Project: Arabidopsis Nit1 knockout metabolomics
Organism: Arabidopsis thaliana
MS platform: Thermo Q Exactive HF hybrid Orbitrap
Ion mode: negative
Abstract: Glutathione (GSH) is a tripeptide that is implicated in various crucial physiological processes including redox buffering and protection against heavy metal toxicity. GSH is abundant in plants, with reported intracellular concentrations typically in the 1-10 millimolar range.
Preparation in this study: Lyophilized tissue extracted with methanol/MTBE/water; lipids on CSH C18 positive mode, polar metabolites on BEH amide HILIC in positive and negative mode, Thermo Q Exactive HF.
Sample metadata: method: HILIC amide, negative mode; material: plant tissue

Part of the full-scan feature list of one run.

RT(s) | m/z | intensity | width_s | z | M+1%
473 | 219.0507 | 2.7e5 | 6 | - | -
473 | 174.0400 | 2.8e6 | 3 | 1 | 7
473 | 133.0494 | 2.2e6 | 4 | 1 | 8
473 | 353.0994 | 4.9e5 | 2 | 1 | 20
473 | 506.1519 | 3.0e5 | 3 | - | -
474 | 91.0024 | 1.9e6 | 18 | - | -
474 | 337.0780 | 5.9e5 | 4 | - | -
474 | 89.0232 | 9.9e5 | 4 | - | -
475 | 155.0453 | 3.8e5 | 2 | - | -
475 | 245.1143 | 2.8e5 | 3 | - | -
475 | 129.0183 | 5.7e5 | 3 | - | -
476 | 132.0657 | 3.0e5 | 3 | - | -
476 | 507.1934 | 2.9e5 | 2 | - | -
476 | 159.0766 | 2.7e6 | 3 | 1 | 8
476 | 144.0293 | 1.2e6 | 4 | - | -
478 | 252.0548 | 3.2e6 | 2 | 1 | 9
478 | 128.0342 | 2.4e6 | 7 | - | -
478 | 339.0738 | 4.8e5 | 3 | - | -
478 | 360.1145 | 4.5e5 | 4 | - | -
478 | 310.0185 | 4.5e5 | 9 | - | -
478 | 329.0878 | 4.3e5 | 2 | - | -
478 | 385.0448 | 3.2e5 | 2 | - | -
478 | 373.0999 | 2.9e5 | 3 | - | -
478 | 246.0077 | 1.6e6 | 2 | - | -
478 | 101.0232 | 1.0e6 | 20 | - | -
478 | 205.0713 | 7.2e5 | 3 | - | -
478 | 375.1146 | 7.0e5 | 6 | - | -
478 | 154.9976 | 2.9e5 | 2 | - | -
479 | 163.0603 | 4.9e6 | 3 | 1 | 7
479 | 419.1410 | 3.7e6 | 3 | 1 | 13
479 | 287.0523 | 3.0e6 | 2 | 1 | 13
479 | 89.0231 | 2.4e6 | 5 | 1 | 3
479 | 188.0558 | 2.2e6 | 5 | 1 | 7
479 | 71.0125 | 2.0e6 | 5 | - | -
479 | 239.0593 | 1.9e6 | 4 | 1 | 8
479 | 117.0181 | 1.4e6 | 3 | - | -
479 | 129.0183 | 1.3e6 | 5 | - | -
479 | 91.0580 | 1.2e6 | 4 | - | -
479 | 158.0450 | 1.1e6 | 3 | - | -
479 | 359.1198 | 9.8e5 | 4 | - | -
479 | 180.0587 | 9.7e5 | 4 | - | -
479 | 111.0188 | 9.3e5 | 2 | - | -
479 | 72.9917 | 8.4e5 | 4 | - | -
479 | 249.0616 | 8.3e5 | 6 | - | -
479 | 345.1039 | 7.8e5 | 3 | - | -
479 | 112.9845 | 7.6e5 | 13 | - | -
479 | 193.0710 | 7.3e5 | 3 | - | -
479 | 221.0664 | 6.3e5 | 2 | - | -
479 | 105.0181 | 6.1e5 | 3 | - | -
479 | 113.0232 | 5.7e5 | 3 | - | -
479 | 173.0084 | 5.4e5 | 3 | - | -
479 | 202.0717 | 4.7e5 | 3 | - | -
479 | 85.0281 | 4.7e5 | 3 | - | -
479 | 237.0435 | 3.6e5 | 3 | - | -
479 | 245.0302 | 3.3e5 | 2 | - | -
479 | 88.9868 | 3.2e5 | 2 | - | -
479 | 417.1254 | 3.1e5 | 3 | - | -
479 | 294.0446 | 8.2e5 | 9 | - | -
479 | 277.0544 | 5.2e5 | 8 | - | -
479 | 389.1304 | 5.0e5 | 6 | - | -
479 | 167.0447 | 4.6e5 | 4 | - | -
479 | 417.0796 | 4.5e5 | 3 | - | -
479 | 75.0074 | 4.1e5 | 6 | - | -
479 | 272.0625 | 3.0e5 | 3 | - | -
479 | 132.5921 | 2.8e5 | 6 | - | -
479 | 133.4357 | 2.8e5 | 5 | - | -
480 | 303.0721 | 5.0e5 | 3 | - | -
480 | 232.0824 | 4.0e5 | 2 | - | -
480 | 213.0780 | 3.8e5 | 2 | - | -
480 | 85.0281 | 3.7e5 | 11 | - | -
480 | 215.0229 | 3.5e5 | 4 | - | -
480 | 159.0291 | 2.8e5 | 4 | - | -
481 | 160.0606 | 1.3e6 | 3 | 1 | 9
481 | 131.0452 | 7.1e5 | 3 | - | -
481 | 174.0512 | 6.4e5 | 2 | - | -
482 | 88.0391 | 2.6e6 | 4 | - | -
482 | 135.0109 | 3.0e5 | 6 | - | -
483 | 493.1779 | 1.6e6 | 2 | 1 | 19
483 | 159.0766 | 1.1e6 | 3 | - | -
483 | 307.0673 | 7.7e5 | 2 | - | -
483 | 449.1515 | 7.7e5 | 8 | - | -
483 | 273.1094 | 7.1e5 | 3 | - | -
483 | 475.1308 | 3.7e5 | 4 | - | -
483 | 346.0992 | 2.9e6 | 3 | 1 | 14
483 | 146.0813 | 7.0e5 | 3 | 1 | 9
483 | 251.0772 | 6.4e5 | 3 | - | -
483 | 110.9840 | 6.4e5 | 1 | - | -
483 | 319.0801 | 3.3e5 | 2 | - | -
484 | 283.1035 | 4.2e6 | 3 | 1 | 11
484 | 341.0912 | 6.4e5 | 3 | - | -
484 | 395.0961 | 3.5e6 | 5 | 1 | 11
484 | 78.9577 | 9.7e5 | 2 | - | -
484 | 348.0872 | 9.5e5 | 3 | - | -
484 | 112.9845 | 6.7e5 | 5 | - | -
484 | 183.9737 | 4.4e5 | 2 | - | -
484 | 96.9588 | 4.1e5 | 2 | - | -
484 | 494.1190 | 3.2e5 | 2 | - | -
484 | 253.0387 | 2.9e5 | 2 | - | -
484 | 239.0771 | 1.7e6 | 3 | 1 | 10
484 | 302.0731 | 1.7e6 | 3 | 1 | 11
